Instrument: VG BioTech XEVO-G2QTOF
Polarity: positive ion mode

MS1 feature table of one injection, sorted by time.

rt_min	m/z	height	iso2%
2.56	187.096	1.9e2	-
2.56	105.072	2.2e2	-
2.56	363.118	1.6e2	-
2.56	186.952	1.4e2	-
2.57	122.095	2.6e2	-
2.57	182.986	2.2e2	-
2.57	128.951	2.2e2	-
2.57	135.101	2.1e2	-
2.57	281.095	1.5e2	-
2.57	519.151	1.5e2	-
2.57	353.088	2.0e2	-
2.57	199.063	1.8e2	-
2.58	335.110	4.5e2	-
2.58	169.973	2.3e2	-
2.58	186.958	2.1e2	-
2.58	171.101	1.8e2	-
2.58	139.075	1.6e2	-
2.59	105.069	3.8e2	-
2.59	182.984	2.0e2	-
2.59	130.048	1.3e2	-
2.60	747.144	3.1e2	-
2.60	153.128	1.3e2	-
2.60	141.958	1.9e2	-
2.60	706.177	1.5e2	-
2.60	98.984	1.5e2	-
2.60	382.061	1.4e2	-
2.61	308.088	1.8e2	-
2.61	690.261	1.4e2	-
2.61	308.093	2.7e2	-
2.61	202.947	2.5e2	-
2.62	692.190	4.8e2	-
2.62	273.061	3.6e2	-
2.62	747.170	3.3e2	-
2.62	518.119	1.8e2	-
2.62	303.133	1.8e2	-
2.62	726.201	1.6e2	-
2.62	143.038	1.3e2	-
2.63	113.059	1.7e2	-
2.64	325.070	5.8e2	-
2.64	449.040	3.8e2	-
2.65	157.052	2.4e2	-
2.65	762.102	5.8e2	-
2.65	288.017	2.9e2	-
2.65	408.012	2.8e2	-
2.65	409.025	2.7e2	-
2.65	733.152	2.3e2	-
2.65	157.047	2.0e2	-
2.65	154.989	1.6e2	-
2.65	731.179	1.6e2	-
2.65	761.085	1.3e2	-
2.69	400.147	3.4e2	-
2.69	135.080	3.3e2	-
2.69	762.118	2.3e2	-
2.69	1063.306	2.0e2	-
2.69	872.240	1.6e2	-
2.70	1118.240	4.1e2	-
2.70	497.103	4.0e2	-
2.70	763.118	3.5e2	-
2.70	298.096	2.9e2	-
2.70	500.133	2.6e2	-
2.70	1470.287	2.1e2	-
2.70	335.076	2.1e2	-
2.70	1114.191	1.9e2	-
2.70	401.172	1.7e2	-
2.70	151.076	1.6e2	-
2.72	287.114	3.8e2	-
2.72	1116.175	2.7e2	-
2.72	601.085	2.2e2	-
2.72	728.670	2.1e2	-
2.72	1061.265	2.1e2	-
2.72	1417.363	1.5e2	-
2.72	551.115	1.5e2	-
2.72	761.111	1.5e2	-
2.74	325.088	5.3e2	-
2.74	871.230	3.4e2	-
2.74	689.173	3.3e2	-
2.74	551.126	1.6e2	-
2.75	397.070	1.5e2	-
2.76	707.186	5.3e2	-
2.76	324.104	2.9e2	-
2.76	148.060	2.3e2	-
2.76	689.162	1.9e2	-
2.77	705.174	4.3e2	-
2.77	531.151	1.8e2	-
2.77	687.165	1.6e2	-
2.77	448.120	1.6e2	-
2.78	308.090	2.3e2	-
2.82	692.196	5.6e2	-
2.82	281.097	5.6e2	-
2.82	146.058	4.0e2	-
2.82	130.965	3.5e2	-
2.82	128.949	3.2e2	-
2.82	141.959	3.2e2	-
2.82	110.016	3.0e2	-
2.82	130.006	2.2e2	-
2.82	516.132	1.4e2	-
2.82	139.042	1.4e2	-
2.82	705.205	1.3e2	-
2.82	162.057	3.6e2	-
2.82	353.092	2.4e2	-
